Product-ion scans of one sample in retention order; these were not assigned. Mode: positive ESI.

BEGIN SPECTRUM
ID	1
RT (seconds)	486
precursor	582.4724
#MZ,rel. int.
84.9942,0.219
95.0526,0.037
119.0568,0.060
121.0726,0.049
123.0880,0.049
137.1070,0.041
144.0728,0.062
145.0772,0.049
147.0894,0.060
157.0257,0.110
157.0768,0.047
159.0936,0.042
165.1030,0.048
173.1090,0.049
197.1134,0.040
209.1125,0.042
235.1280,0.051
239.2199,0.037
257.2332,0.068
267.1455,0.238
297.1937,0.039
582.4724,1.000
END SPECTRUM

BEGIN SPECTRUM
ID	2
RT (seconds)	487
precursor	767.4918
#MZ,rel. int.
147.0906,0.025
171.0958,0.017
195.0757,0.020
252.8634,0.017
338.1840,0.021
339.1832,0.386
340.1856,0.049
354.1809,0.017
434.2703,0.024
435.2807,0.017
451.2749,0.321
452.2799,0.081
453.2818,0.017
625.4206,0.019
626.4278,0.021
731.4709,0.019
737.4907,0.017
749.4827,0.176
750.4856,0.109
764.4586,0.026
765.4658,0.058
767.4878,1.000
END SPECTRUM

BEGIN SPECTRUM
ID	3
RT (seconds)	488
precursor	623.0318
#MZ,rel. int.
289.9300,0.069
290.9131,0.051
329.9475,0.042
331.9428,0.097
339.1847,0.060
351.9514,0.070
353.9454,0.046
373.9556,0.039
391.9674,0.039
393.9624,0.182
413.9703,0.119
415.9645,0.130
455.9821,0.180
457.9762,0.070
475.9886,0.173
477.9851,0.341
540.0032,0.872
541.0056,0.106
558.0152,0.310
559.0147,0.037
623.0321,1.000
END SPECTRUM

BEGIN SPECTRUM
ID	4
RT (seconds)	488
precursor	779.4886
#MZ,rel. int.
184.0501,0.019
301.1995,0.030
353.2003,0.176
354.2065,0.058
449.2603,0.611
450.2631,0.162
451.2692,0.055
638.3882,0.098
639.3926,0.041
695.4364,0.032
696.4249,0.026
777.4963,0.020
779.4893,1.000
END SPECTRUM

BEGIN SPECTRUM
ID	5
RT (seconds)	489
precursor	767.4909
#MZ,rel. int.
161.1069,0.027
339.1824,0.295
340.1892,0.028
434.2684,0.043
451.2768,0.312
452.2798,0.096
489.2430,0.135
490.2451,0.032
517.2770,0.077
518.2772,0.035
581.4819,0.069
625.4221,0.028
749.4825,0.132
750.4880,0.088
764.5072,0.041
765.4586,0.670
767.4871,1.000
END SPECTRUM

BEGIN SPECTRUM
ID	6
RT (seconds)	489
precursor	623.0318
#MZ,rel. int.
269.9221,0.043
289.9287,0.049
290.9156,0.043
291.9257,0.039
311.9384,0.040
331.9432,0.087
351.9482,0.067
353.9467,0.047
373.9556,0.048
393.9622,0.168
395.9597,0.047
413.9706,0.141
415.9657,0.116
455.9832,0.158
457.9780,0.051
475.9892,0.187
477.9851,0.356
540.0037,0.883
541.0082,0.101
558.0144,0.274
623.0317,1.000
END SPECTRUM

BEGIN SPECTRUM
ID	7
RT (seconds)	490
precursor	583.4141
#MZ,rel. int.
84.9949,0.652
95.0529,0.631
107.0553,0.778
119.0569,0.676
121.0733,0.493
131.0576,0.546
133.0745,0.994
143.0592,0.790
145.0759,0.856
157.0772,1.000
159.0930,0.721
161.1094,0.542
169.0779,0.539
171.0941,0.910
173.1103,0.963
175.1268,0.539
183.0961,0.635
197.1123,0.542
209.1125,0.846
267.1453,0.559
333.2286,0.612
581.4178,0.536
END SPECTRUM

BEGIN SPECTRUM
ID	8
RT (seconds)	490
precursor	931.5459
#MZ,rel. int.
161.1108,0.010
184.0521,0.018
295.1606,0.009
313.2670,0.009
355.1758,0.012
371.1638,0.009
566.5493,0.036
567.5562,0.011
587.5563,0.008
653.4156,0.009
655.3289,0.053
656.3313,0.012
679.3324,0.065
680.3340,0.021
682.3586,0.010
765.4626,0.051
766.4617,0.011
769.4889,0.019
928.6870,0.016
929.6064,0.010
929.6772,0.010
931.5455,1.000
END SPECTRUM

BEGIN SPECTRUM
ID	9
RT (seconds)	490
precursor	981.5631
#MZ,rel. int.
679.3311,0.064
680.3347,0.024
681.3323,0.007
705.3488,0.028
706.3505,0.011
819.5072,0.009
820.5049,0.008
981.5620,1.000
END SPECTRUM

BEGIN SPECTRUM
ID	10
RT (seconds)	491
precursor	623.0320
#MZ,rel. int.
289.9297,0.049
331.9440,0.085
351.9495,0.059
373.9563,0.038
393.9630,0.150
413.9698,0.094
415.9648,0.108
455.9821,0.156
457.9785,0.047
475.9901,0.156
477.9855,0.288
540.0036,0.801
541.0071,0.106
558.0141,0.278
623.0313,1.000
END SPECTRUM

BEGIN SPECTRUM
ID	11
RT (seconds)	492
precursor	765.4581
#MZ,rel. int.
123.0518,0.015
161.1061,0.010
184.0547,0.011
185.0201,0.015
203.0352,0.011
339.1827,0.102
340.1845,0.010
434.2776,0.015
451.2768,0.107
452.2875,0.018
467.2559,0.012
489.2421,0.179
490.2439,0.044
491.2469,0.017
517.2744,0.139
518.2777,0.066
581.4736,0.019
749.4813,0.074
750.4810,0.031
762.5540,0.016
763.4983,0.047
765.4587,1.000
END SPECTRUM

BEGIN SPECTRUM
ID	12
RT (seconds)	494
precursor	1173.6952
#MZ,rel. int.
857.4892,0.219
858.4895,0.132
859.4887,0.027
860.5044,0.010
1171.7050,0.011
1173.6947,1.000
END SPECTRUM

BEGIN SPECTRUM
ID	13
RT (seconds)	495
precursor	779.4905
#MZ,rel. int.
133.0733,0.034
184.0523,0.048
280.2494,0.073
301.2032,0.053
353.1997,0.235
354.2038,0.060
365.1996,0.059
449.2616,1.000
450.2659,0.364
451.2674,0.054
779.4880,0.588
END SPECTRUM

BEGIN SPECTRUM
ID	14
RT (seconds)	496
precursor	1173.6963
#MZ,rel. int.
121.0711,0.008
135.0888,0.008
177.1412,0.008
195.0935,0.007
217.1773,0.011
295.1554,0.008
315.1390,0.007
471.2480,0.013
487.2509,0.011
616.3318,0.007
626.4093,0.008
637.3134,0.007
797.4881,0.010
857.4906,0.218
858.4937,0.104
859.5015,0.029
860.5019,0.015
1155.7032,0.008
1156.7032,0.008
1171.6766,0.016
1171.7238,0.018
1173.6947,1.000
END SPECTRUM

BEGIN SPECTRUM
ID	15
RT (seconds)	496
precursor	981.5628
#MZ,rel. int.
215.1212,0.006
339.1776,0.007
386.2596,0.006
419.2456,0.007
625.4186,0.005
653.3135,0.030
654.3162,0.018
679.3285,0.016
705.3430,0.007
731.3647,0.038
732.3779,0.009
733.3708,0.009
813.4730,0.007
819.5082,0.014
820.5357,0.007
978.6475,0.006
979.6406,0.011
981.5623,1.000
END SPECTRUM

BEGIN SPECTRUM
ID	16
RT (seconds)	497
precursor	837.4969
#MZ,rel. int.
184.0517,0.118
353.1979,0.070
354.1960,0.061
359.2102,0.040
447.2479,0.039
507.2677,1.000
508.2727,0.317
509.2694,0.076
777.4296,0.033
778.4949,0.047
779.4898,0.070
780.4804,0.032
833.5962,0.051
834.5922,0.033
835.5219,0.053
835.5861,0.044
837.4982,0.435
END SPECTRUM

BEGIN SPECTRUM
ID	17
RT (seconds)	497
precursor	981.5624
#MZ,rel. int.
119.0582,0.022
145.0751,0.010
213.1457,0.010
307.2173,0.016
347.0877,0.016
523.2576,0.010
625.4340,0.011
653.3090,0.032
654.3135,0.017
679.3405,0.023
705.3477,0.014
731.3647,0.051
732.3629,0.029
814.4609,0.010
819.4930,0.015
820.5042,0.011
901.5378,0.011
902.5332,0.011
960.6545,0.010
978.6076,0.024
979.6252,0.033
981.5617,1.000
END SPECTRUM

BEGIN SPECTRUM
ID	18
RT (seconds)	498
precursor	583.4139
#MZ,rel. int.
84.9950,0.647
105.0411,0.222
131.0594,0.258
133.0734,0.246
143.0596,0.282
144.0712,0.208
145.0746,0.347
149.1064,0.442
157.0772,0.434
159.0919,0.264
161.1088,0.223
169.0777,0.339
171.0937,0.533
173.1083,0.375
197.1114,0.307
199.1272,0.294
209.1115,0.244
213.1450,0.238
221.1142,0.236
236.1404,0.209
249.1508,0.283
269.1621,1.000
END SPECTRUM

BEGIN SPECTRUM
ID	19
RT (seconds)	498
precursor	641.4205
#MZ,rel. int.
105.0388,0.038
107.0211,0.034
107.0562,0.033
135.0576,0.035
169.0819,0.033
262.2390,0.054
280.2489,0.065
338.1748,0.033
339.1812,0.127
355.1778,1.000
356.1815,0.271
357.1927,0.112
502.4622,0.042
518.4911,0.039
520.5084,0.034
623.4055,0.053
638.3936,0.040
638.4778,0.038
638.5113,0.033
639.4066,0.079
639.5078,0.041
641.4147,0.874
END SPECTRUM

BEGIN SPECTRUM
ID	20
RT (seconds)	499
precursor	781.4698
#MZ,rel. int.
104.0760,0.012
145.0748,0.015
163.0877,0.011
184.0513,0.023
185.1145,0.011
215.1601,0.012
307.2172,0.028
339.1775,0.016
341.1922,0.017
353.1963,0.022
354.1987,0.012
449.2603,0.046
451.2727,0.017
488.2180,0.010
497.3115,0.020
517.2164,0.023
557.2499,0.013
679.4067,0.023
680.4131,0.017
763.4603,0.019
779.4946,0.083
781.4681,1.000
END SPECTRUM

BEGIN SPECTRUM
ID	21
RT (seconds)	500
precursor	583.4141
#MZ,rel. int.
84.9940,0.465
107.0553,0.949
109.0709,0.427
119.0578,0.566
121.0719,0.473
131.0583,0.558
133.0737,0.606
145.0756,0.920
147.0916,0.426
157.0763,1.000
159.0920,0.444
169.0785,0.625
171.0945,0.486
173.1094,0.902
183.0946,0.585
185.1098,0.758
199.1268,0.618
209.1133,0.706
211.1282,0.543
223.1295,0.642
269.1597,0.980
581.4162,0.416
END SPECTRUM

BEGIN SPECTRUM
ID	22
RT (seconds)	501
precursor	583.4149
#MZ,rel. int.
105.0395,0.433
107.0542,0.807
119.0586,0.760
131.0584,0.590
133.0747,0.880
145.0730,0.546
149.1072,0.501
157.0756,0.694
171.0961,0.791
173.1097,0.791
183.0952,0.632
184.1006,0.423
185.1104,0.614
187.1268,0.494
195.0953,0.494
197.1106,0.477
199.1282,0.449
211.1290,0.428
235.1300,0.452
269.1584,1.000
285.1683,0.402
581.4211,0.904
END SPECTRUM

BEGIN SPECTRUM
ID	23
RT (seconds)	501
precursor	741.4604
#MZ,rel. int.
107.0552,0.033
131.0590,0.034
145.0747,0.028
147.0908,0.031
163.1229,0.040
169.0785,0.043
307.2125,0.094
313.2579,0.083
357.1857,0.028
465.2186,0.029
489.2336,0.064
491.2576,0.188
493.2781,0.031
494.2748,0.038
555.4982,0.056
556.4998,0.044
720.5365,0.031
738.5535,0.061
739.4207,0.030
739.4938,0.036
739.5585,0.108
741.4573,1.000
END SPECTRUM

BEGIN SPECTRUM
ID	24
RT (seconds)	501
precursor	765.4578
#MZ,rel. int.
104.0750,0.040
123.0897,0.025
149.1064,0.042
175.1238,0.028
184.0511,0.033
237.0760,0.026
241.1848,0.031
313.2575,0.034
339.1869,0.048
491.2603,0.150
492.2584,0.043
497.3049,0.052
498.3263,0.030
507.2612,0.039
515.2565,0.161
516.2596,0.095
625.4096,0.029
746.5691,0.055
747.5858,0.026
762.4910,0.113
763.4991,0.474
765.4579,1.000
END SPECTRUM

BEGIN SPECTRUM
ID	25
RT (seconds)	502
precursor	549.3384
#MZ,rel. int.
80.9151,0.069
133.0382,0.096
139.0486,0.121
167.0466,0.097
179.0475,0.078
184.8686,0.083
185.0608,0.293
186.0637,0.060
195.0963,0.058
207.0447,0.151
225.0574,0.342
263.1136,0.071
281.1242,0.094
291.1423,0.062
377.1889,0.067
379.1960,0.164
433.2559,0.096
489.3153,0.284
490.3173,0.128
491.3321,0.192
515.0969,0.058
549.3360,1.000
END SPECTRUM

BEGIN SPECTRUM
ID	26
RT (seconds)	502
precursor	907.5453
#MZ,rel. int.
158.9393,0.010
184.0515,0.011
199.1301,0.007
282.9577,0.011
347.0784,0.012
353.1976,0.010
493.2731,0.009
588.5449,0.010
631.3422,0.017
632.3382,0.009
655.3271,0.094
656.3357,0.025
657.3464,0.012
741.4515,0.017
745.4904,0.014
746.5004,0.009
767.4850,0.010
851.5177,0.012
851.5589,0.015
852.5654,0.009
904.6078,0.011
907.5446,1.000
END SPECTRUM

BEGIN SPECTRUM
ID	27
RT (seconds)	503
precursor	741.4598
#MZ,rel. int.
109.0715,0.018
117.0398,0.013
121.0717,0.014
135.0895,0.017
161.1089,0.010
184.8665,0.010
217.1775,0.012
261.1389,0.012
309.2317,0.014
313.2646,0.014
471.2916,0.011
489.2410,0.132
490.2523,0.023
491.2509,0.017
493.2747,0.130
494.2789,0.037
555.4958,0.018
738.5042,0.015
738.5529,0.020
739.4637,0.014
739.5095,0.034
741.4573,1.000
END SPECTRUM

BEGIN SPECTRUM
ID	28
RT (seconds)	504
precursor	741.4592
#MZ,rel. int.
93.0369,0.015
121.0730,0.020
184.0512,0.017
185.0212,0.020
215.1600,0.015
243.0675,0.025
305.1945,0.018
309.2368,0.014
313.2613,0.022
369.1915,0.017
465.2167,0.020
489.2423,0.146
490.2456,0.037
491.2461,0.014
493.2724,0.082
494.2766,0.026
555.4940,0.014
738.5123,0.017
738.5608,0.038
739.5049,0.040
739.5891,0.018
741.4587,1.000
END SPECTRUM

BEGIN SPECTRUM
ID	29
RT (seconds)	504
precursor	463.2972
#MZ,rel. int.
104.0762,0.019
141.0276,0.020
184.0520,0.048
225.0203,0.023
259.9265,0.018
281.0400,0.018
299.0475,0.019
351.1671,0.258
352.1688,0.034
353.1819,0.035
461.3905,0.019
463.2974,1.000
END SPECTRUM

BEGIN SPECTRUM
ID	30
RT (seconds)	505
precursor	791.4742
#MZ,rel. int.
105.0406,0.019
133.0725,0.016
149.1053,0.017
184.0516,0.035
277.1091,0.014
307.1318,0.015
353.1969,0.020
463.2958,0.014
465.2545,0.016
467.2624,0.020
489.2416,0.285
490.2417,0.046
509.2811,0.017
543.2913,0.083
544.2955,0.033
545.2966,0.017
653.4152,0.026
770.5511,0.017
777.4709,0.016
788.5663,0.036
789.5078,0.062
791.4756,1.000
END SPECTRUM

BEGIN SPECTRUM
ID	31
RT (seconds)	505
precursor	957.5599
#MZ,rel. int.
95.0550,0.066
107.0553,0.060
109.0714,0.072
219.0830,0.112
355.1863,0.112
357.1923,0.066
435.3478,0.057
543.3482,0.068
560.3553,0.129
611.4253,0.093
623.4200,0.101
625.4168,0.071
627.3873,0.141
639.3920,0.066
641.4217,0.065
791.4844,0.138
792.4751,0.136
938.6107,0.177
939.6335,0.072
955.5464,0.128
955.6420,0.099
957.5609,1.000
END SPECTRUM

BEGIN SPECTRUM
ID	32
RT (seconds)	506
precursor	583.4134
#MZ,rel. int.
119.0568,0.571
121.0721,0.462
133.0745,0.487
143.0599,0.287
145.0754,0.529
157.0769,1.000
169.0783,0.425
171.0937,0.688
173.1091,0.442
183.0950,0.482
185.1114,0.293
195.0967,0.409
197.1123,0.473
199.1276,0.323
209.1127,0.703
211.1285,0.286
221.1153,0.412
223.1279,0.385
233.1142,0.284
249.1480,0.389
261.1476,0.399
275.1643,0.357
END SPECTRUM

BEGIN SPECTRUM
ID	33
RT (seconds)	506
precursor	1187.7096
#MZ,rel. int.
857.4871,0.971
858.4896,0.467
859.4919,0.135
860.4971,0.031
1187.7100,1.000
END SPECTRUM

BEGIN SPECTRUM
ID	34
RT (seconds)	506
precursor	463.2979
#MZ,rel. int.
140.0559,0.025
141.0291,0.024
181.0247,0.024
188.9875,0.032
193.0636,0.028
223.0469,0.074
225.0272,0.035
237.0963,0.023
335.1317,0.024
341.1839,0.024
351.1665,0.106
359.1945,0.034
395.2255,0.036
461.2254,0.034
461.3017,0.023
461.3505,0.046
463.2978,1.000
END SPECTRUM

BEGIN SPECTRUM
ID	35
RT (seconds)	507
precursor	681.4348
#MZ,rel. int.
195.0965,0.008
197.0710,0.009
213.1077,0.018
329.1974,0.014
339.1829,0.010
343.1774,0.009
353.1653,0.020
353.1964,0.022
367.3102,0.013
369.1944,0.202
370.1994,0.050
371.2037,0.010
387.2063,0.028
429.2200,0.095
430.2232,0.025
618.5023,0.011
621.4133,0.064
622.4161,0.022
623.4235,0.009
678.4219,0.013
679.4336,0.010
681.4351,1.000
END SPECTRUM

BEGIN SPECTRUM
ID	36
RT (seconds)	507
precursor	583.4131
#MZ,rel. int.
107.0545,0.412
119.0559,0.512
133.0738,0.440
143.0574,0.295
157.0769,1.000
159.0923,0.389
171.0942,0.582
173.1113,0.541
183.0968,0.464
185.1112,0.343
197.1113,0.401
199.1273,0.407
207.0976,0.550
209.1134,0.750
211.1268,0.309
223.1281,0.374
247.1289,0.291
249.1466,0.287
251.1655,0.301
261.1485,0.323
275.1655,0.405
283.1905,0.321
END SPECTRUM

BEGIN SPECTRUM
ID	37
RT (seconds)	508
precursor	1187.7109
#MZ,rel. int.
121.0724,0.027
341.2022,0.025
529.3176,0.022
605.3836,0.023
681.4362,0.065
857.4880,0.703
858.4890,0.399
859.4960,0.122
860.4907,0.026
867.5538,0.022
907.5426,0.141
908.5233,0.034
1143.5852,0.022
1185.7061,0.042
1187.7136,1.000
END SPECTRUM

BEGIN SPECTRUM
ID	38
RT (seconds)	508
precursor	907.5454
#MZ,rel. int.
184.0492,0.006
313.2627,0.013
651.2941,0.029
652.3055,0.006
659.3627,0.057
660.3666,0.029
745.4911,0.012
746.4866,0.005
907.5454,1.000
END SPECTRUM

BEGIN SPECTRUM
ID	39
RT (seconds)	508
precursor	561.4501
#MZ,rel. int.
95.0530,0.075
121.0727,0.073
131.0583,0.066
133.0742,0.148
135.0888,0.053
145.0763,0.085
147.0903,0.141
157.0767,0.048
171.0956,0.058
203.1581,0.064
213.1443,0.337
214.1486,0.062
231.1562,0.360
232.1599,0.072
257.2346,0.057
282.2628,0.052
305.1982,0.190
310.2993,0.087
313.2615,1.000
314.2645,0.177
559.1362,0.048
561.4481,0.064
END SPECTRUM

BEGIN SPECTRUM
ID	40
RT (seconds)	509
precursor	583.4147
#MZ,rel. int.
105.0385,0.406
107.0539,0.360
119.0571,0.652
121.0731,0.398
131.0582,0.456
133.0735,0.553
135.0890,0.359
145.0752,0.639
147.0908,0.382
157.0761,1.000
159.0938,0.430
171.0947,0.454
173.1095,0.702
183.0948,0.478
185.1115,0.467
195.0967,0.415
197.1125,0.580
207.0983,0.537
209.1131,0.563
211.1295,0.376
223.1279,0.515
283.1921,0.362
END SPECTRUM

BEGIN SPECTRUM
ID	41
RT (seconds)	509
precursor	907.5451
#MZ,rel. int.
184.0506,0.008
311.2477,0.008
313.2616,0.014
314.2702,0.009
341.0999,0.007
347.0853,0.007
497.3034,0.009
651.3038,0.032
652.3256,0.009
659.3633,0.055
660.3695,0.018
661.3777,0.008
681.4431,0.009
698.4179,0.008
745.4799,0.011
767.4740,0.069
768.4758,0.022
769.4803,0.009
851.5574,0.008
904.5770,0.010
905.5934,0.009
907.5449,1.000
END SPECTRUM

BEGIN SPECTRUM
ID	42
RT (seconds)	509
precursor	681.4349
#MZ,rel. int.
185.1111,0.018
231.1195,0.016
301.2062,0.017
329.1981,0.022
353.1993,0.141
354.1977,0.022
355.1788,0.020
356.1736,0.016
369.1953,0.194
370.1979,0.044
387.2096,0.016
399.2072,0.045
429.2178,0.129
430.2176,0.040
618.5062,0.029
621.4086,0.066
622.4088,0.021
623.4135,0.017
625.4194,0.020
678.4343,0.032
679.4841,0.024
681.4335,1.000
END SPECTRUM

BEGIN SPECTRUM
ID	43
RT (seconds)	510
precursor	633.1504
#MZ,rel. int.
223.0442,0.020
224.0422,0.009
225.0376,0.012
262.2362,0.011
266.9849,0.007
281.0372,0.006
284.9966,0.011
286.9923,0.010
299.0501,0.013
301.0476,0.013
355.0597,0.021
356.0604,0.019
357.0584,0.042
358.0553,0.008
361.0186,0.009
373.0875,0.011
486.4647,0.012
487.4620,0.015
488.4675,0.007
504.4786,0.006
505.4749,0.015
633.1495,1.000
END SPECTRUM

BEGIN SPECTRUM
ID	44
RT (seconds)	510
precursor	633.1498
#MZ,rel. int.
223.0470,0.018
224.0464,0.008
225.0408,0.021
262.2383,0.009
281.0343,0.009
284.9947,0.019
285.9923,0.008
286.9958,0.017
299.0500,0.017
300.0517,0.009
301.0454,0.014
343.0060,0.008
355.0595,0.026
356.0598,0.020
357.0596,0.048
358.0589,0.014
361.0146,0.010
373.0897,0.009
486.4607,0.008
487.4655,0.017
505.4785,0.013
633.1501,1.000
END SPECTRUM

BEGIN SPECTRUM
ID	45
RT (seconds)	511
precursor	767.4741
#MZ,rel. int.
105.0390,0.010
131.0568,0.007
133.0729,0.008
135.0900,0.008
149.1075,0.007
159.0929,0.014
161.1086,0.016
173.1091,0.010
175.1243,0.008
215.1598,0.013
257.1752,0.009
259.1924,0.009
307.2127,0.011
331.2164,0.016
333.2309,0.031
334.2347,0.008
491.2582,0.144
492.2601,0.053
517.2734,0.123
518.2775,0.035
765.5188,0.014
767.4732,1.000
END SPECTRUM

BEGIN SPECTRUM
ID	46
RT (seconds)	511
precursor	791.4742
#MZ,rel. int.
203.0313,0.006
243.0689,0.020
297.1701,0.005
333.2316,0.010
515.2588,0.151
516.2634,0.047
517.2730,0.142
518.2791,0.045
519.2800,0.007
629.4257,0.006
788.5718,0.006
789.5336,0.009
791.4745,1.000
END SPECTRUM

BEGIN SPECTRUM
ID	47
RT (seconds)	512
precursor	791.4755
#MZ,rel. int.
117.0410,0.008
121.0727,0.007
133.0745,0.010
184.0498,0.008
243.0674,0.028
299.1850,0.009
331.2128,0.007
333.2313,0.014
353.1922,0.007
449.2660,0.008
497.2955,0.007
515.2601,0.200
516.2608,0.081
517.2735,0.197
518.2792,0.046
519.2883,0.010
731.4734,0.007
735.4993,0.009
788.5255,0.008
788.5729,0.021
789.5239,0.033
791.4746,1.000
END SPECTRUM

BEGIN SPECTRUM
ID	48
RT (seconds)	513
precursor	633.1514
#MZ,rel. int.
81.0352,0.056
107.0531,0.058
159.0921,0.069
179.0833,0.090
187.1286,0.056
209.1148,0.070
213.1080,0.058
239.1591,0.060
262.2402,0.092
263.2392,0.107
321.1732,0.177
337.1603,0.056
357.0525,0.073
465.3258,0.082
486.4629,0.079
487.4674,0.205
504.4734,0.172
505.4784,0.140
506.4851,0.063
630.4440,0.090
631.4440,0.115
633.1507,1.000
END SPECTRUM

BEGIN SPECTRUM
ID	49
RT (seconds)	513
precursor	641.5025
#MZ,rel. int.
109.0711,0.104
123.0877,0.057
145.0758,0.037
159.0920,0.034
243.1949,0.051
260.2223,0.337
261.2256,0.099
334.2994,0.208
339.1859,0.058
341.1999,0.045
357.1952,0.032
498.4640,0.695
499.4688,0.279
500.4695,0.077
516.4742,1.000
517.4777,0.343
518.4823,0.074
623.4872,0.042
638.5126,0.036
639.4122,0.057
END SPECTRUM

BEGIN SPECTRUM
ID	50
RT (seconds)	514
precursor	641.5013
#MZ,rel. int.
67.0178,0.050
81.0354,0.047
95.0541,0.145
109.0720,0.092
159.0924,0.057
165.1432,0.062
243.1920,0.051
256.2468,0.068
260.2220,0.430
261.2247,0.059
280.2495,0.080
334.2997,0.153
341.1953,0.053
498.4610,0.805
499.4662,0.301
500.4734,0.071
516.4730,1.000
517.4775,0.376
518.4814,0.072
584.3882,0.063
638.5161,0.081
639.4211,0.066
END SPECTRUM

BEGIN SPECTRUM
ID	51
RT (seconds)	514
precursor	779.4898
#MZ,rel. int.
137.0702,0.027
163.1254,0.032
184.0522,0.054
262.2399,0.028
323.1368,0.025
339.1842,0.044
353.2001,0.241
354.2057,0.081
355.2103,0.029
383.1567,0.035
447.2421,0.037
449.2605,0.729
450.2632,0.198
451.2838,0.032
452.2831,0.030
638.4092,0.033
651.4274,0.027
679.4043,0.068
764.5129,0.036
776.5050,0.052
777.4750,0.055
779.4881,1.000
END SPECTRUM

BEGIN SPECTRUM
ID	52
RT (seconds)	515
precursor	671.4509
#MZ,rel. int.
213.1070,0.008
315.1858,0.008
337.1674,0.009
339.1815,0.015
341.2017,0.012
353.1977,0.008
355.1788,0.232
356.1840,0.062
357.1887,0.009
373.1891,0.026
415.2019,0.079
416.2044,0.022
417.2054,0.008
611.4271,0.137
612.4298,0.051
613.4266,0.015
668.5480,0.007
669.4426,0.016
669.4940,0.009
671.4507,1.000
END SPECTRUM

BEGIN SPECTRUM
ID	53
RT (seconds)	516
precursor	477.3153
#MZ,rel. int.
121.0721,0.020
149.0692,0.017
153.0302,0.138
161.1108,0.022
165.0664,0.287
166.0700,0.070
167.0689,0.020
171.0428,0.027
184.0511,0.021
184.8665,0.021
251.0296,0.016
253.0508,0.038
255.1067,0.016
270.2232,0.022
365.1841,0.189
366.1890,0.074
389.2940,0.027
475.3252,0.022
475.4183,0.024
477.3153,1.000
END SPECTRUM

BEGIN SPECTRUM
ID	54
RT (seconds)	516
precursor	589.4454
#MZ,rel. int.
127.0475,0.123
169.0770,0.264
171.0935,0.250
185.0743,0.148
185.1116,0.196
187.0908,0.251
189.1057,0.123
191.0850,0.153
195.0958,0.331
197.0750,0.169
203.1229,0.138
213.1081,0.618
215.0885,0.136
231.1211,0.395
251.1640,0.125
253.1417,0.134
279.1599,0.256
297.1729,0.587
315.1837,1.000
316.1865,0.244
333.1948,0.230
587.5500,0.192
END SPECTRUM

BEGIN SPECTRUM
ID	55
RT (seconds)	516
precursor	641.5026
#MZ,rel. int.
81.0367,0.132
109.0690,0.089
121.0726,0.067
159.0943,0.071
260.2210,0.369
262.2395,0.070
280.2468,0.078
334.2996,0.260
335.3011,0.075
387.2013,0.081
388.2039,0.078
477.3106,0.093
498.4629,0.865
499.4674,0.421
500.4749,0.113
516.4748,1.000
517.4774,0.412
518.4879,0.111
584.3898,0.098
638.5086,0.111
639.4114,0.095
639.5075,0.094
END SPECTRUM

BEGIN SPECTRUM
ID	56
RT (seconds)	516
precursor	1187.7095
#MZ,rel. int.
184.0554,0.048
317.2034,0.066
321.1662,0.049
499.2558,0.059
625.4449,0.049
671.4509,0.104
693.4361,0.100
761.4346,0.069
793.3715,0.055
797.4785,0.069
855.4715,0.045
857.4845,0.352
858.4948,0.100
859.4918,0.058
883.5755,0.060
1183.7993,0.056
1184.7738,0.060
1185.7112,0.095
1187.7128,1.000
END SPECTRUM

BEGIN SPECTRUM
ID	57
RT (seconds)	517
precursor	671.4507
#MZ,rel. int.
189.1039,0.011
315.1850,0.012
329.1598,0.007
337.1659,0.011
355.1779,0.231
356.1827,0.045
373.1903,0.037
374.1917,0.009
415.2024,0.080
416.2061,0.023
611.4280,0.137
612.4305,0.060
613.4380,0.011
669.4247,0.008
671.4504,1.000
END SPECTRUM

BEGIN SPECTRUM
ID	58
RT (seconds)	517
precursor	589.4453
#MZ,rel. int.
131.0578,0.172
137.0692,0.195
169.0770,0.286
171.0935,0.266
185.0738,0.152
185.1120,0.273
187.0913,0.267
189.1046,0.143
191.0859,0.227
195.0950,0.320
197.0756,0.328
213.1084,0.880
223.0928,0.200
231.1210,0.597
232.1246,0.136
269.1772,0.136
279.1613,0.268
297.1722,0.690
315.1835,1.000
316.1878,0.292
333.1938,0.350
587.5460,0.238
END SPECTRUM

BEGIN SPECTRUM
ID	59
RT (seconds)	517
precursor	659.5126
#MZ,rel. int.
119.0574,0.036
126.0041,0.039
245.2120,0.038
262.2376,0.710
263.2401,0.109
274.2385,0.043
278.2333,0.033
292.2514,0.046
296.2444,0.154
297.2479,0.033
350.2946,0.066
486.4641,0.085
487.4648,0.033
498.4663,0.063
499.4728,0.030
516.4738,0.792
517.4783,0.339
518.4822,0.048
534.4852,1.000
535.4886,0.339
536.4954,0.061
641.4993,0.050
END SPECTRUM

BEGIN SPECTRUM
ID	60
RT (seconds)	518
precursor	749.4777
#MZ,rel. int.
137.0690,0.043
147.0910,0.047
149.0670,0.038
173.1137,0.041
184.0516,0.152
185.1089,0.043
207.0778,0.036
321.3051,0.040
339.1823,0.673
340.1874,0.142
389.1136,0.098
391.1141,0.037
431.2414,0.043
433.2664,0.216
434.2656,0.060
461.2228,0.065
463.2506,0.041
693.4307,0.036
746.5009,0.064
747.4908,0.118
747.5649,0.214
749.4783,1.000
END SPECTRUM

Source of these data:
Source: Lobophytum sp.
MS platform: maXis
Study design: Extracts of soft corals of the genus Lobophytum collected at Sabang Island were profiled by LC-MS/MS for diterpenes (cembranoids) and analysed by molecular networking.
This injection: material: soft coral extract
Dataset: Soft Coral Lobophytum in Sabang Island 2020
